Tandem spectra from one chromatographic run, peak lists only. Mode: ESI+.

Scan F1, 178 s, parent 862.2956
strong (>30%): 600.885 601.853
medium (5-30%): 599.968 601.068 602.872 859.994
weak (<5%): 842.923

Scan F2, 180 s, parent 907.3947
strong (>30%): 492.876 626.945 644.951 645.941 888.982 889.958
medium (5-30%): 491.842 493.855 494.919 568.900 569.386 578.887 627.951 642.943 644.021 645.117 666.709 667.436 667.852 754.916 886.983 888.100 889.153 891.000 904.887
weak (<5%): 490.938 494.421 548.154 569.064 569.664 577.872 624.986 646.804 668.434 668.628 889.543

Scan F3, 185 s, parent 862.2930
strong (>30%): 600.877 601.868
medium (5-30%): 599.925 601.094 602.884 860.048

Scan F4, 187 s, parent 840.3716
strong (>30%): 577.797 578.895 667.358
medium (5-30%): 577.984 579.877 666.733 667.047 667.567 667.937 668.206 668.654
weak (<5%): 534.897 600.793 610.553 623.211 627.003 665.804 666.302 668.921

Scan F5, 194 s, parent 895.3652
strong (>30%): 584.736 602.788 603.809 604.709 631.875 866.926
medium (5-30%): 448.709 453.803 520.857 548.719 549.784 585.725 586.745 603.020 616.858 617.753 630.837 632.741 633.914 634.805 635.633 635.912 638.023 666.272 734.585 830.960 838.085 847.897 864.909 865.876 867.795 876.892 877.716 878.242 878.913 879.869

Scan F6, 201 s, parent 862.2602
strong (>30%): 600.877 601.842
medium (5-30%): 599.908 602.863
weak (<5%): 601.112 602.054

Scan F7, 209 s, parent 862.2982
strong (>30%): 600.903 601.795
medium (5-30%): 455.991 496.928 542.836 579.210 584.865 602.788 612.930 626.334 644.959 668.866 670.302 670.897 689.867 707.959 716.001 781.036 797.930 805.991 816.679 827.179 842.090
weak (<5%): 255.053 356.709 487.895 549.989 601.979 603.770 605.990 683.896 762.989 782.897 804.459 814.991 826.585

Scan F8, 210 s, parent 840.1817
strong (>30%): 577.884 578.811
medium (5-30%): 477.897 607.901 625.930 667.403 667.987 668.989 821.240 822.000
weak (<5%): 477.053 549.897 578.311 590.053 614.591 643.166 670.054 707.958 745.085 814.912

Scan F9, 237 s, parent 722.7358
strong (>30%): 414.015 576.271
medium (5-30%): 396.060 397.053 397.491 415.173 441.928 456.178 575.272 577.213 577.374 590.397 640.367 649.365 664.027 703.029 703.185 704.459 706.116
weak (<5%): 222.084 396.167 443.053 457.053 466.747 495.814 517.834 519.245 659.334 668.053 703.494

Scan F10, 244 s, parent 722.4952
strong (>30%): 704.378 705.419
medium (5-30%): 414.177 574.298 575.223 576.238 577.240 703.071 704.855 706.335 720.344
weak (<5%): 396.190 412.168 413.115 415.199 439.053 456.022 466.953 550.210 574.997 640.303 641.385 657.960 703.434

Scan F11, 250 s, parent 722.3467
strong (>30%): 704.357 705.355
medium (5-30%): 576.312 577.292 704.510 706.374 720.345
weak (<5%): 396.157 414.081 558.309 705.587

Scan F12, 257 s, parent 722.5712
strong (>30%): 704.346 705.398
medium (5-30%): 516.086 576.195 706.331
weak (<5%): 411.741 416.241 466.678 495.835 542.960 558.241 575.240 576.344 674.102 688.147 704.619 705.919 706.413 706.636

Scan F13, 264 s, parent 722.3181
strong (>30%): 574.285 720.326 720.507
medium (5-30%): 220.959 394.110 412.065 415.868 436.397 575.208 576.150 576.348 577.246 692.303 704.386 705.334 706.412
weak (<5%): 218.992 300.709 300.908 349.928 366.076 396.053 442.900 575.835 640.264 648.335 673.990 686.116 703.103

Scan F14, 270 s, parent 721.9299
strong (>30%): 574.252 576.280 704.370 705.353 720.345
medium (5-30%): 396.167 412.113 413.120 414.184 575.264 577.287 704.597 706.331
weak (<5%): 394.128 395.086 397.089 415.168 578.219

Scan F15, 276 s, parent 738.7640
strong (>30%): 396.127 397.137 412.135 414.092 592.258 720.367 721.352
medium (5-30%): 285.147 286.053 287.129 340.038 368.132 369.098 380.250 385.107 398.188 413.164 414.978 415.165 427.897 430.111 431.983 558.221 559.150 559.361 576.256 593.273 594.333 674.116 692.354 701.179 701.912 719.949 720.643 721.001 722.617

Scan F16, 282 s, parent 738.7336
strong (>30%): 382.115 720.391 721.367
medium (5-30%): 326.114 327.156 354.123 368.148 369.109 383.122 384.148 385.128 396.130 397.163 412.132 413.129 414.168 415.145 558.288 559.246 706.317 708.349 722.350
weak (<5%): 260.070 286.081 340.125 341.056 355.116 368.290 380.164 386.276 501.285 576.301 593.233 704.352 706.494 707.279

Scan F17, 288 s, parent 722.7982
strong (>30%): 378.116 576.204 704.360 705.351
medium (5-30%): 379.096 396.194 398.095 414.077 414.324 415.164 576.409 577.243 578.326 705.628 706.356 721.282
weak (<5%): 343.839 367.035 382.092 394.136 397.101 397.692 399.125 417.241 514.835 558.308 560.303 577.567 578.065 585.960 620.022 638.053 703.152

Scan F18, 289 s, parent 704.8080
strong (>30%): 558.206 558.368 559.248
medium (5-30%): 350.115 378.149 380.071 385.991 396.058 396.301 397.113 398.054 470.428 560.339 561.198 591.116 686.953
weak (<5%): 347.928 365.116 372.834 382.723 394.147 397.283 399.365 401.928 422.803 425.959 429.866 443.991 453.997 489.522 510.209 558.721 560.525 658.058 684.146 685.959

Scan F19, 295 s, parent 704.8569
strong (>30%): 396.176 558.226 559.263 560.174 688.266
medium (5-30%): 364.100 365.145 379.182 380.125 382.133 397.060 543.300 561.268 660.385 689.292
weak (<5%): 242.085 250.959 252.948 321.896 361.990 378.108 383.998 398.001 509.928 542.166 542.371 559.542 560.370 561.536 625.882 645.238 646.022 676.310 687.053 690.218 690.402

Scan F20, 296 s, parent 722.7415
strong (>30%): 704.379 705.361
medium (5-30%): 560.302 706.383
weak (<5%): 253.032 398.069 414.085 576.264 705.663

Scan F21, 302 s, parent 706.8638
strong (>30%): 398.145 560.251 561.256
medium (5-30%): 380.153 399.146 562.190

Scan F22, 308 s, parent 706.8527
strong (>30%): 398.174 560.306 561.268
medium (5-30%): 399.169 562.258
weak (<5%): 380.113 381.209 400.197 560.660

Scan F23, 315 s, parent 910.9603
strong (>30%): 398.173 399.197 764.444 765.387 766.459 850.516
medium (5-30%): 380.068 400.169 706.438 707.414 708.496 767.477 851.523 852.435

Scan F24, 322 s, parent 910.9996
strong (>30%): 398.172 399.218 764.424 765.494 766.412 850.429 851.498
medium (5-30%): 380.364 400.183 516.743 631.070 632.860 685.116 706.365 707.377 708.434 763.647 766.929 852.511 867.303 872.211 889.585
weak (<5%): 397.051 560.334

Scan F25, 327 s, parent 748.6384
strong (>30%): 398.041 560.229 561.283 588.225 602.294 688.305 731.057
medium (5-30%): 326.057 368.306 395.711 398.270 399.130 427.804 454.928 468.985 469.924 470.839 471.030 472.650 472.956 542.154 590.195 603.357 613.069 666.898 674.022 687.085 688.556 713.147 716.397 724.083 729.025 729.250 729.960 730.218 733.834

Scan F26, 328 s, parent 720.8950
strong (>30%): 412.162 574.282 575.283
medium (5-30%): 394.074 573.209 576.246 701.088 701.243 702.048 702.228 703.121 704.373 705.414
weak (<5%): 224.928 324.022 413.025 413.249 440.804 441.303 443.836 454.117 558.241 619.022 658.209 688.054 690.309 691.365 692.272

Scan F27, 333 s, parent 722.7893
strong (>30%): 690.320 704.339 705.380
medium (5-30%): 204.033 380.162 414.359 576.240 676.378 691.292 706.389
weak (<5%): 271.902 379.108 381.053 395.992 486.272 558.319 576.375 577.322 634.191 635.435 662.282 691.459

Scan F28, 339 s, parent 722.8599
strong (>30%): 690.368 691.380 704.387 705.337
medium (5-30%): 204.128 218.140 576.203 577.161 579.161 634.262 672.991 676.188 706.345
weak (<5%): 261.084 272.147 308.866 364.053 380.014 381.054 382.065 396.166 398.104 413.095 426.023 444.865 523.040 543.960 558.178 560.224 577.353 578.276 641.147 643.085 664.272 691.032 692.334

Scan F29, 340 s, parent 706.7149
strong (>30%): 398.152 560.263 561.268
medium (5-30%): 399.059
weak (<5%): 380.034 381.272 400.150 425.882 426.897 428.046 451.490 560.667 562.231 605.178 660.085 688.142 689.150

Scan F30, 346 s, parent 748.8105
strong (>30%): 398.097 602.300 603.308
medium (5-30%): 294.928 300.930 310.304 381.902 384.147 399.212 408.803 440.147 453.803 469.023 469.888 471.022 476.996 489.929 532.990 542.204 548.209 572.024 604.227 612.959 632.304 636.241 642.915 664.147 665.929 684.210 688.312 689.353 690.115 691.397 729.100 730.075 733.428

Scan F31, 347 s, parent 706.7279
strong (>30%): 398.172 560.232 561.264
medium (5-30%): 399.203 562.187 579.335 687.068
weak (<5%): 338.991 380.018 380.273 400.295 401.053 423.897 436.867 462.803 467.022 545.968 560.559 560.765 590.053 607.303 688.130

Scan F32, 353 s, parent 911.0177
strong (>30%): 748.320 748.578 749.439 750.400 764.455 765.404 851.312
medium (5-30%): 363.991 380.053 398.089 398.959 412.055 438.834 469.105 500.995 509.896 511.959 550.990 560.147 567.975 578.772 661.866 689.317 730.461 737.090 751.471 764.758 765.706 766.399 811.026 829.032 850.467 851.655 893.141 894.192 909.291

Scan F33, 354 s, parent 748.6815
strong (>30%): 388.881 406.080 408.928 411.956 561.210 578.991 602.282 662.119 680.019 688.324 702.368 715.116 730.079 731.151
medium (5-30%): 204.022 280.844 291.803 356.772 398.064 404.960 406.882 451.960 517.624 527.990 540.210 583.930 597.907 603.311 606.897 631.652 644.046 656.074 679.053 686.070 720.054 720.310

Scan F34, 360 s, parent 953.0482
strong (>30%): 806.458 807.485 808.420 892.438 893.523
medium (5-30%): 380.166 398.156 399.155 679.022 746.372 748.458 749.454 750.360 750.582 809.591 894.325 894.570 895.512
weak (<5%): 604.505

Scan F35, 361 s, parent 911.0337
strong (>30%): 398.055 450.960 592.114 748.331 748.678 764.184 764.449 765.201 765.399 766.408 844.335 893.587
medium (5-30%): 333.897 399.028 428.741 456.115 466.083 493.023 534.993 552.054 556.085 558.898 571.116 635.022 655.334 660.121 688.334 706.321 749.417 756.991 774.272 777.991 816.648 857.179 863.303 895.178

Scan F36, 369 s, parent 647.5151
strong (>30%): 386.991 493.834 519.031 557.173 585.344 595.210 601.378 603.280 619.295 628.307 628.981 629.259 630.223
medium (5-30%): 358.958 392.897 415.022 449.928 457.928 472.021 473.835 477.272 478.927 500.115 506.304 517.022 521.053 535.578 544.303 567.116 575.367 601.114 604.369 613.333 620.209 628.116 631.335

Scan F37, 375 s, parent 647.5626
strong (>30%): 603.227 629.306
medium (5-30%): 500.180 506.241 557.230 557.995 558.187 575.185 585.186 590.241 601.279 604.152 604.280 605.263 611.197 619.262 630.239
weak (<5%): 377.818 393.022 396.054 444.959 457.990 462.084 473.252 490.209 501.057 510.022 530.211 535.240 557.736 559.102 576.147 586.217 602.243 613.213 619.593

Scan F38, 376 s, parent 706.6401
strong (>30%): 398.131 560.229 561.170
medium (5-30%): 347.965 380.179 381.253 399.238 440.836 454.803 544.991 561.386 562.164 573.185 603.179 607.678 607.996 645.147 660.023 687.099 688.241 688.981 690.116
weak (<5%): 303.001 378.148 396.959 435.053 435.836 456.023 496.592 579.053 589.085 604.678 621.180 625.085 659.070 689.153

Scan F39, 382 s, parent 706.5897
strong (>30%): 560.248 561.255
medium (5-30%): 398.136 648.209 687.257 688.210 689.131 689.304
weak (<5%): 215.147 380.147 381.334 383.930 399.116 402.991 488.085 505.022 562.249 572.803 593.052 602.053 605.773 628.271 645.099 659.284 675.086

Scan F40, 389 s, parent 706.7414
strong (>30%): 398.146 560.329 561.278
medium (5-30%): 324.085 399.087 413.991 420.996 581.928 643.523 687.044 688.084 688.418
weak (<5%): 340.084 350.897 380.119 381.053 399.279 418.022 426.990 440.866 506.147 520.803 612.054 629.366 659.147 671.178 690.303

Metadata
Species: Fungi
Acquired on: amaZon X
Preparation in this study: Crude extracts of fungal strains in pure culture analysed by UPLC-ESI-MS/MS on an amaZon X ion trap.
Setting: root endosphere isolate
Material: crude extract of pure fungal culture
Method: UPLC-ESI-MS/MS, amaZon X
Study: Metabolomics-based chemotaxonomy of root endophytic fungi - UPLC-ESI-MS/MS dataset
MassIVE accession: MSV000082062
